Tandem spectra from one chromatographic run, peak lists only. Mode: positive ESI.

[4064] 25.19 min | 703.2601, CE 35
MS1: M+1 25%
244.993/44
361.269/69
362.956/100
363.689/65
481.289/31
537.247/47
562.274/35
568.349/59
569.485/61
581.012/51
658.080/88
667.206/74
684.445/56
685.300/51

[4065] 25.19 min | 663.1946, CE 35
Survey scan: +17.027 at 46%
245.144/94
321.774/25
340.233/45
391.057/29
411.224/55
454.092/33
499.716/23
514.048/62
533.309/42
543.380/42
644.440/81
645.308/23
647.972/73
653.608/100

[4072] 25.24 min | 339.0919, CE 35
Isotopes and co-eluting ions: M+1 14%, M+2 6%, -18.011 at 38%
159.030/7
162.948/8
176.989/25
183.096/12
201.174/8
219.060/61
255.140/6
284.985/6
302.307/6
303.201/22
304.141/61
311.243/7
320.286/36
321.155/100

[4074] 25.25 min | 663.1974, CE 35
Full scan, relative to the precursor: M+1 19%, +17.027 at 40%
245.024/100
246.199/26
349.183/37
395.130/22
419.199/58
460.432/51
501.212/28
530.230/98
595.814/24
600.726/29
607.625/27
624.093/32
631.243/33
644.364/83

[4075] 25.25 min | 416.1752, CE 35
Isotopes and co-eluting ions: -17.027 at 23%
152.061/8
159.119/1
162.931/5
166.057/6
222.887/3
254.049/3
302.929/5
320.214/9
320.970/48
338.272/15
339.011/100
397.278/4
398.387/8
399.015/6

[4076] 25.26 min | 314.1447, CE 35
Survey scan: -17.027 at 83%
134.928/20
152.090/3
225.150/1
270.220/2
279.080/6
286.301/3
296.020/19
296.769/100
305.665/2

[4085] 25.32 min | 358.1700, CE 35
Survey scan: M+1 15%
115.016/7
129.020/5
150.017/3
151.005/11
178.943/3
196.150/5
208.851/12
225.987/5
240.952/5
294.220/20
295.013/100
339.820/12
340.675/64
349.292/5

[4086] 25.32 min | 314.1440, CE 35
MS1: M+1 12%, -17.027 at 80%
89.126/1
135.092/17
152.088/4
268.212/2
270.116/2
279.159/2
286.327/5
295.226/3
296.098/15
296.772/100
305.078/3
308.322/1

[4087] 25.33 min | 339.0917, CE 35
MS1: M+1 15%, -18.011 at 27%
144.979/7
162.929/15
177.060/14
183.125/9
201.215/4
219.201/29
245.220/4
273.007/5
285.224/4
302.938/24
304.250/19
310.663/4
321.160/100
322.135/5

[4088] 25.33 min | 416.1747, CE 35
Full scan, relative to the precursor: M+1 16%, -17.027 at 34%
152.022/4
162.924/4
165.989/5
222.907/2
254.219/1
302.831/3
320.012/5
320.914/41
338.876/100
356.243/2
397.472/2
398.132/5
398.859/8
403.793/1

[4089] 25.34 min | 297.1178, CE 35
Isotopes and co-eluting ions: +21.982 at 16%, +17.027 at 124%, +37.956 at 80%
117.010/7
122.019/18
135.052/44
213.159/7
237.202/10
250.134/14
251.149/25
255.007/10
261.019/12
269.174/11
278.047/26
279.114/100
280.201/24
281.186/10

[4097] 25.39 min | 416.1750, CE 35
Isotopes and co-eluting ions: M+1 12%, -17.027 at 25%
144.931/1
152.028/2
162.939/4
166.115/4
168.077/1
303.047/3
320.215/8
320.939/39
334.852/1
337.749/4
338.860/100
356.137/2
397.211/2
398.721/12

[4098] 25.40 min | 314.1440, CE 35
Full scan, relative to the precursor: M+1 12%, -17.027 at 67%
135.005/20
152.093/9
198.948/1
294.832/1
295.985/10
296.758/100
305.895/2

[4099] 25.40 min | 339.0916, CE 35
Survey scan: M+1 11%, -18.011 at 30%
126.949/4
144.961/6
162.866/23
177.117/9
219.042/12
258.213/7
285.065/4
293.068/12
302.240/4
303.102/19
304.229/8
311.190/8
320.299/34
321.132/100

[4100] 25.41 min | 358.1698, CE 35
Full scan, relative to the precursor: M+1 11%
115.010/8
128.977/4
151.120/28
163.083/5
178.231/5
208.785/12
258.210/10
258.915/27
293.936/11
294.973/100
312.368/7
314.255/5
339.338/8
349.140/6

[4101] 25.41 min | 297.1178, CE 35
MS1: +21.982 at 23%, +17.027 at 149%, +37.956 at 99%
120.887/28
122.019/9
134.988/29
139.039/14
235.163/11
237.238/16
251.065/15
252.206/11
253.159/9
279.199/100
281.079/10
285.745/10
287.166/9
288.273/19

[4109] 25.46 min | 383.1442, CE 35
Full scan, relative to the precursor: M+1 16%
145.022/3
175.089/2
203.065/9
217.053/7
221.064/14
227.050/6
245.136/9
263.084/63
299.123/2
329.182/2
347.227/14
348.151/6
365.244/100

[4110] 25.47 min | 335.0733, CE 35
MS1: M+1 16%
154.018/7
171.999/49
173.166/47
204.968/51
254.244/6
260.138/13
267.256/10
275.133/7
286.924/9
289.167/48
295.929/7
315.692/8
317.041/100
318.161/6

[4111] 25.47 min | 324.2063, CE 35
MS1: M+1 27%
212.105/3
268.154/100

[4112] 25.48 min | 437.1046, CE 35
150.019/9
181.061/17
261.125/92
274.199/7
288.243/12
289.147/9
307.112/15
310.205/39
390.995/100
392.161/95
393.288/11
400.246/10
418.173/8
419.061/18

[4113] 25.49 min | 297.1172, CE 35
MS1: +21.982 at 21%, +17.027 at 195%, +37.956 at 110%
134.955/18
156.056/15
192.863/12
250.220/14
251.155/19
253.170/15
255.148/17
261.187/12
262.782/16
278.246/25
279.159/100
280.123/11
281.160/20
288.257/17

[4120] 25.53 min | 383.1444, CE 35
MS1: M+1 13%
144.995/4
175.194/1
203.054/7
217.119/7
221.141/11
227.117/6
245.056/8
263.133/64
287.163/1
299.159/3
329.134/4
347.164/13
348.236/4
365.186/100

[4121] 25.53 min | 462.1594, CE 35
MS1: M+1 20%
166.079/13
232.008/1
282.245/3
300.169/1
324.233/1
357.153/1
372.277/1
410.201/1
426.165/1
444.170/100
448.683/3
453.412/4

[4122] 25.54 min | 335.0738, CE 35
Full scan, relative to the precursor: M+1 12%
171.903/27
173.046/71
204.990/32
244.989/7
247.142/6
259.958/13
266.774/11
273.247/8
275.233/11
289.114/51
316.281/19
317.152/100
320.063/6
326.736/6

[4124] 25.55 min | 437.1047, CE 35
150.019/10
181.032/21
261.107/84
274.163/14
307.113/21
310.138/30
311.088/9
314.204/9
315.197/12
391.047/100
392.178/67
393.306/22
418.245/17
419.182/21

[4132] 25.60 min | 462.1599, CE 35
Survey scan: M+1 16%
166.096/19
232.107/1
262.061/1
263.153/1
265.000/1
282.129/2
299.121/2
329.119/1
426.318/2
431.189/2
436.415/1
440.382/1
441.427/1
444.111/100

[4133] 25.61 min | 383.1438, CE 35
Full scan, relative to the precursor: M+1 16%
145.101/4
175.054/2
203.012/11
204.033/2
217.124/6
221.070/13
227.076/4
245.123/8
263.152/65
299.134/3
329.130/4
347.154/12
348.268/6
365.198/100

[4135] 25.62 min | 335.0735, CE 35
172.001/14
173.100/100
201.135/3
204.975/14
215.073/3
267.131/3
269.067/2
273.064/3
275.043/3
289.124/15
299.125/7
306.997/2
316.145/3
317.244/39

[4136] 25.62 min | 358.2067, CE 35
133.051/3
150.998/100
258.934/1
294.873/5
312.823/17
339.914/3
341.220/1

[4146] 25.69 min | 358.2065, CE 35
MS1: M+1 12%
132.966/3
151.109/100
294.881/3
313.022/14

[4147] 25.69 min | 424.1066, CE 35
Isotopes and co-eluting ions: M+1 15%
172.955/33
213.169/1
261.968/100
304.191/2
388.098/3
405.197/1
406.110/10

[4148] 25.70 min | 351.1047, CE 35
170.186/5
188.084/47
189.088/12
210.184/5
219.070/12
221.009/23
263.160/12
269.108/7
289.218/8
305.154/100
306.977/48
332.347/28
333.204/58
341.659/9

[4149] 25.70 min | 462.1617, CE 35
166.016/46
263.235/6
270.043/4
282.296/4
299.114/7
300.163/6
360.067/3
368.176/3
407.350/4
417.200/5
419.281/7
426.234/11
443.264/7
444.192/100

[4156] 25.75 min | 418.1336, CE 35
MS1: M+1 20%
133.964/5
136.030/3
152.015/12
166.035/1
170.096/23
314.072/1
332.262/29
338.197/9
339.879/4
356.190/38
374.196/100
382.181/2
400.243/56

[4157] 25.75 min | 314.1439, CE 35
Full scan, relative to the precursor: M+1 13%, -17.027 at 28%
134.911/51
152.016/3
180.037/1
199.029/2
210.129/2
217.049/2
272.989/1
278.709/1
286.337/3
292.194/3
296.107/25
296.845/100
300.023/2
305.202/1

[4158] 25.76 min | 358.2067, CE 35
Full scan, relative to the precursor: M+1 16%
133.040/2
150.988/100
295.045/7
312.867/18
339.834/5
341.270/2

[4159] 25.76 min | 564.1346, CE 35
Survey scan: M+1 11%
227.068/2
453.115/100
545.457/1
546.380/1

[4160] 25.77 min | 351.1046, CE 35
106.074/6
188.141/84
189.204/12
221.062/6
253.166/5
253.956/5
263.118/21
290.972/10
305.095/100
307.110/34
321.153/8
332.280/26
333.240/34
342.061/8

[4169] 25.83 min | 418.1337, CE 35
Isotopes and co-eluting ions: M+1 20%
134.078/4
136.027/2
152.007/15
166.125/2
170.070/23
332.281/29
338.166/7
339.979/1
356.266/40
374.163/100
382.178/2
400.220/55

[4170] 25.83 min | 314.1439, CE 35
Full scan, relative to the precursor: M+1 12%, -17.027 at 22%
134.865/41
152.074/3
199.072/1
217.184/2
268.210/1
286.184/2
295.107/2
296.694/100

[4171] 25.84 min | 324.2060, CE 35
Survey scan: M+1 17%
195.087/2
212.163/3
268.157/100

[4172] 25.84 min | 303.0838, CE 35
140.915/16
184.987/12
187.162/17
201.077/14
218.242/25
245.134/13
256.829/65
261.942/28
275.191/21
284.172/43
285.142/100
286.355/15
287.135/16
293.913/37

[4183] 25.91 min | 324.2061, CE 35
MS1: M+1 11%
195.114/2
212.164/3
268.144/100

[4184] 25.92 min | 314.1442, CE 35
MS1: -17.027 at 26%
106.049/1
134.967/51
151.973/3
199.113/6
214.162/1
227.078/2
269.825/4
271.256/2
272.927/2
286.314/4
290.878/2
296.137/34
296.916/100
305.089/1

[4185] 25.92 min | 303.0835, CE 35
110.033/11
140.045/12
141.044/9
185.012/13
212.038/11
218.122/9
245.305/11
257.170/45
262.079/25
267.088/11
280.298/9
284.258/30
285.139/100
293.159/18

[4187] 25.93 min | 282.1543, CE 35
85.015/18
97.033/3
103.107/3
145.047/3
162.835/6
200.017/8
211.099/5
228.976/100
236.018/6
250.127/3
254.239/4
263.292/6
264.190/22
265.132/9

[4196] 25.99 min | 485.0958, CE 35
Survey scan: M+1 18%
198.941/2
233.097/1
338.153/2
339.153/2
356.078/100
467.104/9

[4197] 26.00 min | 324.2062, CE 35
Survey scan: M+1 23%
212.163/4
268.152/100

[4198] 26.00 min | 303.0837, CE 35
185.145/14
200.813/13
228.163/14
245.200/21
256.266/18
257.074/48
258.950/17
262.003/18
267.043/20
272.772/14
284.118/70
285.143/100
287.091/31
294.268/15

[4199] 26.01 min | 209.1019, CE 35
134.996/5
144.963/12
146.014/6
153.066/5
162.866/100
165.062/7
167.126/10
167.969/38
177.054/15
181.099/19
191.069/86
192.051/38
193.007/36
194.084/6

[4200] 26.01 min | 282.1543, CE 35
84.984/12
102.973/2
120.120/3
135.961/2
162.948/7
180.137/4
200.080/6
211.050/4
228.895/100
236.019/7
264.084/14
264.860/10
266.146/3
270.747/9

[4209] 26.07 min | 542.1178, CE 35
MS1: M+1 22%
233.060/6
234.066/3
310.099/9
311.063/5
321.053/5
322.100/3
338.067/100
339.134/50
396.222/1
413.087/73
414.067/50
467.173/1
524.223/8
525.200/9

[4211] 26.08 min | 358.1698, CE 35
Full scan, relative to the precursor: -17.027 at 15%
114.953/6
151.155/13
196.157/17
208.894/17
226.099/7
229.013/10
247.226/6
294.253/17
294.930/100
313.154/9
314.259/5
319.360/5
322.050/10
339.256/20

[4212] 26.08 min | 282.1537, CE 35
85.067/10
136.086/3
169.960/3
199.889/9
211.145/4
228.934/100
235.947/11
241.030/4
246.102/8
246.814/11
264.056/29
264.827/10
270.761/4
276.903/3

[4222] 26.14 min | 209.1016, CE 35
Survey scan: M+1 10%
139.126/3
144.913/8
149.072/4
162.957/100
165.076/7
167.056/6
167.986/3
173.019/3
177.040/5
179.156/3
181.128/21
191.123/68
192.026/9
192.976/3

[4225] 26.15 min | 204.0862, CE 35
95.931/11
96.968/14
113.947/30
125.946/87
138.024/11
143.980/54
145.054/10
155.971/43
158.121/13
162.009/32
162.957/19
167.955/59
176.145/10
186.005/100

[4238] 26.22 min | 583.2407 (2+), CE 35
286.384/35
361.088/82
401.346/59
435.201/62
450.183/38
483.327/50
485.211/100
564.587/61
565.434/77
571.481/70
574.486/73
615.173/63
623.105/46
865.541/40

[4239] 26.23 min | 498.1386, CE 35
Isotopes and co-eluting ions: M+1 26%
276.020/28
294.019/1
306.036/1
335.964/32
337.058/3
347.933/2
360.112/4
366.073/1
378.010/16
396.924/1
401.890/1
408.190/2
420.048/3
438.106/100

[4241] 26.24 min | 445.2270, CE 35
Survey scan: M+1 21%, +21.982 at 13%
283.161/100
305.314/4
312.275/4
333.986/26
341.132/11
399.098/8
409.092/6
410.272/4
417.292/5
424.303/5
426.429/14
427.346/34
429.038/7
436.139/9

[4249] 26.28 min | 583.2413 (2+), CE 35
321.958/9
361.106/100
390.307/13
401.146/10
414.217/10
420.793/25
450.297/10
529.635/10
546.807/13
551.642/13
563.941/17
565.180/17
570.191/30
664.912/13

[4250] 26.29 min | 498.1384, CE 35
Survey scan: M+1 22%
276.014/24
318.014/2
336.000/33
337.065/3
347.934/2
360.124/5
366.053/1
378.120/18
401.942/2
408.121/2
420.053/3
438.027/100

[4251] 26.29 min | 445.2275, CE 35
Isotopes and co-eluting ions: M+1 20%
283.110/100
333.828/43
341.185/5
354.980/5
381.811/5
385.238/7
399.151/7
400.193/8
401.186/6
407.195/8
409.088/18
426.236/5
427.197/45
428.187/5

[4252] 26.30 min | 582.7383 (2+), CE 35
302.342/37
360.059/43
361.253/42
449.513/33
450.258/100
471.302/41
481.745/41
484.095/35
538.479/52
563.805/26
564.613/30
565.395/34
919.391/28
937.755/41

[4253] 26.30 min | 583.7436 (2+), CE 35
231.249/17
333.004/14
336.111/13
338.957/13
361.211/100
390.464/14
430.235/14
439.009/14
471.976/13
519.629/21
523.177/19
551.080/32
565.460/17
664.471/17

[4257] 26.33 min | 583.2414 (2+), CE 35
360.073/21
361.154/100
375.298/18
420.540/27
434.161/31
450.379/34
451.201/21
497.237/22
539.330/18
547.146/38
565.249/18
567.814/29
568.785/37
573.913/20

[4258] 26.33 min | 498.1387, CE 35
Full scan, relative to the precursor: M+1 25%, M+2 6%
275.991/23
317.911/2
336.014/32
336.973/2
348.191/2
360.068/5
378.103/17
420.067/3
438.047/100

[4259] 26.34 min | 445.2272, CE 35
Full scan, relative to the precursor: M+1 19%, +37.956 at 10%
230.227/5
281.902/6
283.089/100
311.191/8
333.410/26
334.117/12
341.176/4
345.006/4
365.174/7
409.021/7
410.234/4
426.346/17
427.204/54
428.385/6

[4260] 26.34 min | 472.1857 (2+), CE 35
250.095/5
310.190/1
331.038/4
360.988/100
361.947/2
411.106/2
439.238/2
454.363/2
499.180/7

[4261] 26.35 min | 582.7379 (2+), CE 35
359.156/49
360.763/40
394.140/18
450.228/100
454.282/23
492.244/20
494.951/33
514.524/24
519.459/18
534.526/21
552.098/25
564.329/42
570.858/39
919.734/25

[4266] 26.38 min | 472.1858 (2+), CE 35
222.914/1
249.950/6
309.154/1
310.129/2
330.927/4
360.975/100
361.628/4
392.951/1
411.137/1
438.990/3
454.250/2
499.230/7

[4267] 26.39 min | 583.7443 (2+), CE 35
335.195/18
361.111/100
421.249/13
450.089/13
471.890/28
480.023/11
484.885/16
519.441/20
540.371/21
547.318/16
555.000/14
565.038/21
574.175/17
735.470/22

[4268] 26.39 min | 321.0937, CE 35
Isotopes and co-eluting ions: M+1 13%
159.059/26
162.998/39
201.191/17
215.125/17
236.079/27
247.194/16
261.097/62
275.146/71
285.153/32
286.228/16
291.039/18
303.301/100
304.341/49
311.771/72

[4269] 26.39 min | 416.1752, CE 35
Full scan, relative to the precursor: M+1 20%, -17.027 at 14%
152.000/1
162.938/5
222.959/3
254.154/2
302.919/3
304.926/3
320.166/11
320.896/54
338.347/21
338.980/100
356.219/2
397.349/3
398.188/5
398.856/10

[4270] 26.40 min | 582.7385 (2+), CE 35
296.393/26
318.085/51
360.108/36
418.967/31
450.205/100
451.452/36
471.056/28
474.281/30
489.351/44
521.492/27
547.254/28
564.165/76
565.091/61
688.760/27

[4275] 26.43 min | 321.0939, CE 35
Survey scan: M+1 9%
159.025/34
162.909/41
209.820/15
231.142/19
236.249/30
240.117/15
261.078/22
275.130/100
277.179/15
284.942/24
302.138/28
303.116/97
304.326/16
312.047/14

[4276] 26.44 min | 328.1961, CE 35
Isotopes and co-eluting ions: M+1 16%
103.105/10
121.047/100
148.965/4
166.081/3
196.231/2
216.164/2
268.208/2
271.248/3
282.040/5
283.013/3
292.728/3
297.770/2
310.229/12
311.202/2

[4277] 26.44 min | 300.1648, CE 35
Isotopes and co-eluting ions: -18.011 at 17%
103.061/3
121.013/100
136.044/5
138.081/13
161.974/2
203.964/2
212.084/2
246.049/3
253.271/2
264.098/2
272.251/2
282.240/20
282.896/40
286.139/39

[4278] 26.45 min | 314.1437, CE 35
103.074/1
121.068/12
135.018/37
151.952/3
242.186/6
267.938/1
286.345/3
295.698/9
296.742/100
299.036/1
304.790/2

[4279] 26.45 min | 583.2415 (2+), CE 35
305.123/45
319.187/28
361.201/100
365.472/54
401.413/60
442.625/49
450.913/69
523.619/35
539.792/60
551.127/37
565.287/96
566.284/27
772.981/62
919.646/50

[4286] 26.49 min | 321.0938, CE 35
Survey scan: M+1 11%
144.944/11
158.959/27
163.154/18
201.031/12
203.117/10
218.993/10
225.272/8
247.275/13
260.988/44
274.976/100
285.125/12
291.141/9
303.252/78
309.883/14

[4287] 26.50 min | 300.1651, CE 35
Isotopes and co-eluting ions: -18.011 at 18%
89.030/1
102.881/3
120.958/100
136.144/2
138.049/7
161.968/1
246.208/3
281.313/4
286.150/11
291.215/1

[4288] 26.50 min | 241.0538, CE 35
82.928/2
100.939/4
135.017/6
152.918/2
223.067/100

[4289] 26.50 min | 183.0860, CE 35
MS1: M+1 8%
69.015/4
87.015/1
99.088/2
110.982/4
128.997/11
141.985/4
146.954/60
164.918/100

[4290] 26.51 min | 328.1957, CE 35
103.027/8
121.016/100
149.123/1
166.109/3
237.973/1
239.020/1
292.202/2
293.083/2
309.252/4
310.229/13
311.199/2
318.907/3
321.969/2

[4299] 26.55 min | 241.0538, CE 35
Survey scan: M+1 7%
83.006/1
101.035/5
134.982/5
152.947/2
222.968/100

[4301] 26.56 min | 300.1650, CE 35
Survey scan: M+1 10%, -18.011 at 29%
88.982/2
103.049/6
120.946/100
135.953/2
138.048/4
242.250/1
246.089/1
286.137/13

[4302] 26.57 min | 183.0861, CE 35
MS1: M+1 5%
68.950/4
87.006/1
99.024/2
111.052/3
129.051/10
137.165/1
141.936/4
146.967/60
164.999/100

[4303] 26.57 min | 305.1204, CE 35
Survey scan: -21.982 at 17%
124.126/4
142.977/100
181.977/4
185.056/13
203.077/21
212.005/3
245.210/3
258.130/48
259.185/15
269.119/3
286.227/22
287.096/28
288.162/7
295.214/3

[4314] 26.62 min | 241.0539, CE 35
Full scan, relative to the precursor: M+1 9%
83.035/1
101.038/5
134.913/5
152.825/2
223.039/100

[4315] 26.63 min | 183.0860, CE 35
68.918/4
98.955/3
110.952/3
129.009/11
141.958/3
147.053/62
155.120/1
164.988/100

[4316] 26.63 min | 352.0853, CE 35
172.073/11
189.983/100

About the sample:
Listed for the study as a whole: Petroselinum crispum, blank sample
MS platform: LTQ-FT (Thermo Fisher Scientific)
Sample: treatment: cultivation shelf grown, 34S labeled; organism: Petroselinum crispum; tissue: shoot; cultivar: Paramount
Project: LC-MS analysis of parsley
